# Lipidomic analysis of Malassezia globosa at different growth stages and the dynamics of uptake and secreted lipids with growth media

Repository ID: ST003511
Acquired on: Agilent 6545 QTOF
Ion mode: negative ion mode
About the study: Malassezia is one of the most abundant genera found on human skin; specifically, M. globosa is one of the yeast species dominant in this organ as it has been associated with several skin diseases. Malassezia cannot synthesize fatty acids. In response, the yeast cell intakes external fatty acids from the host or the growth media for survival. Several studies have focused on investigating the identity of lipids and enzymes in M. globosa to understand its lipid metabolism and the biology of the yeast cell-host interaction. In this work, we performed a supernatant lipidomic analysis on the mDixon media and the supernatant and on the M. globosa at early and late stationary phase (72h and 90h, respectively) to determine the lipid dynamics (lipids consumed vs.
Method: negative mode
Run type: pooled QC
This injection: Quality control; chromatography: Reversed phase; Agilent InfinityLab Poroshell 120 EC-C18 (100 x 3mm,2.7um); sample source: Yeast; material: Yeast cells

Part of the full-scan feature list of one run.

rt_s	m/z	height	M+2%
54	770.304	1.5e3	-
54	562.301	1.5e3	-
54	769.308	1.3e3	-
54	449.256	1.3e3	-
54	482.273	1.2e3	-
54	758.466	1.1e3	-
54	533.309	1.1e3	-
54	138.020	1.0e3	-
54	435.277	2.7e3	-
54	868.561	2.4e3	-
54	219.061	2.1e3	-
54	923.601	1.6e3	-
54	287.187	1.6e3	-
54	297.154	1.6e3	-
54	480.324	1.4e3	-
54	494.298	1.2e3	-
54	437.277	1.1e3	-
54	369.229	1.0e3	-
54	297.171	1.0e3	-
54	719.458	2.9e3	-
54	520.294	2.7e3	-
54	872.592	2.6e3	-
54	813.554	2.5e3	-
54	876.563	2.4e3	35
54	183.139	2.3e3	-
54	343.213	2.2e3	-
54	898.587	2.1e3	-
54	521.293	2.1e3	70
54	914.603	2.0e3	-
54	301.203	1.8e3	-
54	595.294	1.5e3	-
54	840.569	1.5e3	-
54	852.563	1.5e3	-
54	880.577	1.4e3	-
54	311.187	1.4e3	-
54	544.191	1.4e3	-
54	881.578	1.3e3	-
54	324.183	1.3e3	-
54	209.119	1.2e3	-
54	547.298	1.2e3	-
54	568.291	1.1e3	-
54	566.285	1.1e3	-
55	521.275	2.9e3	-
55	747.489	2.9e3	32
55	884.590	2.9e3	-
55	497.294	2.6e3	-
55	406.270	2.3e3	-
55	454.331	2.3e3	-
55	309.175	2.2e3	-
55	205.014	2.1e3	-
55	495.297	2.0e3	-
55	421.228	1.9e3	-
55	479.285	1.9e3	-
55	353.201	1.7e3	-
55	567.283	1.7e3	-
55	853.526	1.6e3	-
55	373.261	1.5e3	-
55	928.587	1.3e3	-
55	522.286	1.3e3	-
55	594.295	1.3e3	-
55	139.113	1.1e3	-
55	537.288	1.1e3	-
55	581.408	2.1e3	-
55	204.017	1.8e3	-
55	325.203	1.6e3	-
55	381.233	1.5e3	-
55	404.255	1.0e3	-
55	450.292	2.9e3	-
55	939.596	2.6e3	-
55	900.587	2.3e3	-
55	737.523	2.0e3	-
55	127.113	1.9e3	-
55	475.268	1.8e3	-
55	593.408	1.6e3	-
55	496.298	1.4e3	-
55	299.187	1.4e3	-
55	462.323	1.2e3	-
55	536.305	1.2e3	-
55	514.282	1.1e3	-
55	170.833	1.1e3	-
55	349.203	1.1e3	-
56	555.294	2.6e3	-
56	337.206	1.9e3	-
56	392.230	1.9e3	-
56	132.013	1.8e3	-
56	969.605	1.4e3	-
56	818.489	1.4e3	-
56	804.475	1.3e3	-
56	745.510	1.3e3	-
56	922.570	1.1e3	-
56	838.584	3.0e3	-
56	971.622	1.8e3	-
56	199.115	1.4e3	-
56	365.211	1.3e3	-
56	832.506	1.2e3	-
56	171.103	1.1e3	-
56	606.293	1.0e3	-
56	355.231	3.1e3	-
56	338.198	2.9e3	-
56	468.979	2.5e3	45
